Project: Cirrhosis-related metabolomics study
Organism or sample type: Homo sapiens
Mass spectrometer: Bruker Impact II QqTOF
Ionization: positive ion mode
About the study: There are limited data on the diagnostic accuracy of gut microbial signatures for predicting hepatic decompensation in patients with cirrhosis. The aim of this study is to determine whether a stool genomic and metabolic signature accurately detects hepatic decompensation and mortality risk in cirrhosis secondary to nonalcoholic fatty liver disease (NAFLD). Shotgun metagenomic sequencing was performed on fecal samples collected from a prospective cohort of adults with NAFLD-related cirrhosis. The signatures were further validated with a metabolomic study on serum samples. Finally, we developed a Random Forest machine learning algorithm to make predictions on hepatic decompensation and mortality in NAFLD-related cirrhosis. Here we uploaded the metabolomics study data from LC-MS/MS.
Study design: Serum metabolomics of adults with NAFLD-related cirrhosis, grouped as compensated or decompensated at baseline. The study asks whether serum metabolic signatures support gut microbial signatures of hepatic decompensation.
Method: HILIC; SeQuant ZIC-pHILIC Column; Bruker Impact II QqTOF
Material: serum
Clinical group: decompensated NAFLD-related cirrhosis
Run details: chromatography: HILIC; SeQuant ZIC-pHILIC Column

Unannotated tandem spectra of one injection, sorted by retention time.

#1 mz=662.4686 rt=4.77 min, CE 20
[89.059,1.000] [642.153,0.946] [644.152,0.816] [133.085,0.700] [643.160,0.594] [660.166,0.360]

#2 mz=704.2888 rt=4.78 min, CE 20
[184.072,1.000] [89.060,0.484] [133.085,0.399] [103.075,0.207] [147.101,0.188] [177.111,0.180] [87.043,0.132] [701.550,0.106] [191.129,0.102]

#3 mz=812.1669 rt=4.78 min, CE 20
[496.340,1.000] [89.060,0.326] [497.343,0.257] [133.086,0.228] [103.075,0.149] [191.127,0.141] [147.101,0.108] [87.080,0.094] [101.060,0.081] [101.096,0.080] [177.112,0.080] [145.122,0.071]

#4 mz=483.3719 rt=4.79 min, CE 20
[104.107,1.000] [184.072,0.162] [481.348,0.124] [86.096,0.078] [105.110,0.072]

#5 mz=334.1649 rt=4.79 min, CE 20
[230.118,1.000]

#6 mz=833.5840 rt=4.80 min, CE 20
[89.059,1.000] [133.085,0.751] [496.339,0.633] [147.099,0.537] [103.076,0.526] [522.355,0.479] [524.373,0.441] [191.128,0.335] [497.340,0.334] [177.112,0.332]

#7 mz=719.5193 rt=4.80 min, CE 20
[89.060,1.000] [133.085,0.983] [103.076,0.576] [147.101,0.574] [101.060,0.333] [191.128,0.314] [177.113,0.311] [101.096,0.289] [205.142,0.288]

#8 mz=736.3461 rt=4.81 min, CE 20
[89.060,1.000] [133.085,0.810] [583.256,0.461] [147.100,0.454] [103.075,0.427] [301.117,0.272] [101.095,0.227] [101.059,0.214] [177.111,0.206] [191.127,0.187] [87.080,0.180] [87.044,0.172]

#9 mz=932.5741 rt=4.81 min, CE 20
[496.340,1.000] [497.343,0.294] [524.372,0.162] [522.355,0.108] [498.345,0.066] [525.375,0.051]

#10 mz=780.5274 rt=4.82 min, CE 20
[89.059,1.000] [496.337,0.768] [133.085,0.665] [177.112,0.420] [103.075,0.389] [147.101,0.366] [184.072,0.323] [191.126,0.310] [497.346,0.295] [145.121,0.209] [115.111,0.205] [87.043,0.198] [159.137,0.189] [87.081,0.182]

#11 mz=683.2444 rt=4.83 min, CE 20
[89.059,1.000] [133.085,0.627] [663.454,0.467] [664.456,0.405] [103.075,0.302] [147.100,0.259]

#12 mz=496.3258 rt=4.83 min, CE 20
[184.072,1.000] [104.107,0.616] [185.076,0.051] [478.329,0.048] [105.110,0.031]

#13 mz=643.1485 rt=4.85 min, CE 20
[89.060,1.000] [133.085,0.946]

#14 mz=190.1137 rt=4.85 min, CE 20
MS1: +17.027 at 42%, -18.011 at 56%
[130.065,1.000] [95.085,0.950] [109.101,0.870]

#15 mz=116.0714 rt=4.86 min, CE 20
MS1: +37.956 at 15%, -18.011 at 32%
[72.081,1.000] [70.065,0.704]

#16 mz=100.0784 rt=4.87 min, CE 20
[100.076,1.000]

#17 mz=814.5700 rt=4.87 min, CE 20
[496.338,1.000] [89.060,0.456] [497.340,0.353] [103.075,0.324] [133.086,0.231] [147.101,0.196] [87.081,0.157] [191.125,0.156] [145.121,0.135] [101.058,0.117] [177.112,0.112] [153.064,0.108]

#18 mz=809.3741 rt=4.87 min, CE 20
[496.340,1.000] [89.060,0.612] [133.085,0.458] [103.075,0.389] [147.101,0.228] [87.080,0.218] [524.370,0.202] [497.346,0.192] [583.256,0.182] [177.110,0.178] [191.128,0.161] [87.044,0.134]

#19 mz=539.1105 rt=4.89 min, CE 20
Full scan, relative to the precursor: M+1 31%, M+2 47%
[539.111,1.000] [184.073,0.029] [104.108,0.019]

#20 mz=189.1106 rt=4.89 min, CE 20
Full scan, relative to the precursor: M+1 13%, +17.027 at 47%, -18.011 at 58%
[95.086,1.000]

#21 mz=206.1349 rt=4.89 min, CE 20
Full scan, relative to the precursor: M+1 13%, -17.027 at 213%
[171.100,1.000] [125.097,0.702] [189.111,0.684] [97.101,0.628] [83.085,0.390]

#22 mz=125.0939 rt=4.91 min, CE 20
[123.055,1.000]

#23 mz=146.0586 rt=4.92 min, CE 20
[146.058,1.000]

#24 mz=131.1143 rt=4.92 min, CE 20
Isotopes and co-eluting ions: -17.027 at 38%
[86.096,1.000]

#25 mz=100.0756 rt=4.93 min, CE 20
[100.076,1.000]

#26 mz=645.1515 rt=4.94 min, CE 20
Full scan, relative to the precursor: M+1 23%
[643.159,1.000] [645.158,0.575] [642.154,0.342]

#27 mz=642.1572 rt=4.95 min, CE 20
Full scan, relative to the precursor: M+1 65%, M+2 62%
[642.154,1.000] [89.060,0.014]

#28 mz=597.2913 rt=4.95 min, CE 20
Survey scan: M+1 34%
[464.282,1.000] [465.286,0.310] [597.288,0.175] [482.294,0.153] [517.329,0.127] [341.303,0.116] [499.319,0.095] [466.281,0.078] [299.139,0.069] [500.305,0.062] [339.290,0.061] [393.238,0.057] [483.296,0.051] [518.336,0.048]

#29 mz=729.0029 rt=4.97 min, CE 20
[89.060,1.000] [147.100,0.477] [133.086,0.458] [103.075,0.386] [177.111,0.230] [191.126,0.198] [73.028,0.185] [87.045,0.160] [115.112,0.145]

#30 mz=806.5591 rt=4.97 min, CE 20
[89.060,1.000] [133.086,0.715] [496.337,0.599] [103.076,0.445] [177.112,0.353] [806.566,0.279] [87.080,0.273] [497.345,0.246] [147.100,0.227] [583.257,0.216] [117.092,0.209] [161.115,0.198] [159.134,0.193]
